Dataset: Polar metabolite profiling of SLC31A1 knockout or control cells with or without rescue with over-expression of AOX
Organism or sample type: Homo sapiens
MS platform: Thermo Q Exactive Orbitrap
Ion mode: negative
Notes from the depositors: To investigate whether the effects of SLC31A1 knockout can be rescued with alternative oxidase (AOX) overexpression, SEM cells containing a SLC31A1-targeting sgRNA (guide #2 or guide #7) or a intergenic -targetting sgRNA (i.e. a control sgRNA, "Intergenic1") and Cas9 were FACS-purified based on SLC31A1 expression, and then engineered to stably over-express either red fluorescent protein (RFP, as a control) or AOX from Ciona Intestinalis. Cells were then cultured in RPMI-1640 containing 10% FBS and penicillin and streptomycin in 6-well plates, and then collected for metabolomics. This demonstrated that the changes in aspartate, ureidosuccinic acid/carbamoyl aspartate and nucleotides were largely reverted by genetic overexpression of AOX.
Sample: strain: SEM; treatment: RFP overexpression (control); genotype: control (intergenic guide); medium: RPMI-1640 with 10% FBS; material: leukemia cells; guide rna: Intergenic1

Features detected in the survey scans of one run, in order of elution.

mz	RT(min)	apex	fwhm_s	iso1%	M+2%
206.005	2.52	9.2e4	11	-	-
163.077	2.52	8.6e4	21	-	-
153.023	2.52	7.7e4	15	-	-
93.035	2.54	2.3e5	36	-	-
170.028	2.54	1.0e5	36	-	-
112.999	2.54	8.9e4	44	-	-
126.020	2.54	7.2e4	14	-	-
223.986	2.57	1.2e6	53	-	-
468.954	2.57	5.6e5	33	25	14
503.982	2.57	3.6e5	17	-	-
118.030	2.57	2.0e5	63	-	-
121.999	2.57	1.3e5	20	-	-
147.067	2.57	1.2e5	15	-	-
158.986	2.57	9.0e4	8	-	-
500.921	2.57	8.9e4	35	-	-
162.039	2.57	8.4e4	20	-	-
484.928	2.57	7.6e4	24	-	-
100.986	2.57	7.4e4	20	-	-
262.975	2.57	7.2e4	27	-	-
138.056	2.57	7.2e4	12	-	-
448.967	2.59	1.0e6	56	23	-
179.000	2.59	4.3e5	18	-	-
112.988	2.59	1.7e5	79	-	-
115.040	2.59	1.6e5	29	-	-
310.003	2.59	1.3e5	14	-	-
180.999	2.59	1.2e5	8	-	-
185.112	2.59	1.1e5	38	-	-
211.025	2.59	8.8e4	12	-	-
114.056	2.59	8.2e4	26	-	-
222.015	2.59	7.7e4	10	-	-
173.009	2.59	7.6e4	36	-	-
123.056	2.59	7.2e4	14	-	-
364.062	2.62	1.2e5	26	-	-
153.031	2.62	8.9e4	18	-	-
143.980	2.62	8.9e4	11	-	-
279.992	2.62	8.2e4	16	-	-
159.103	2.62	7.8e4	14	-	-
173.082	2.62	7.7e4	8	-	-
154.088	2.64	8.7e4	11	-	-
442.933	2.64	8.6e4	26	16	55
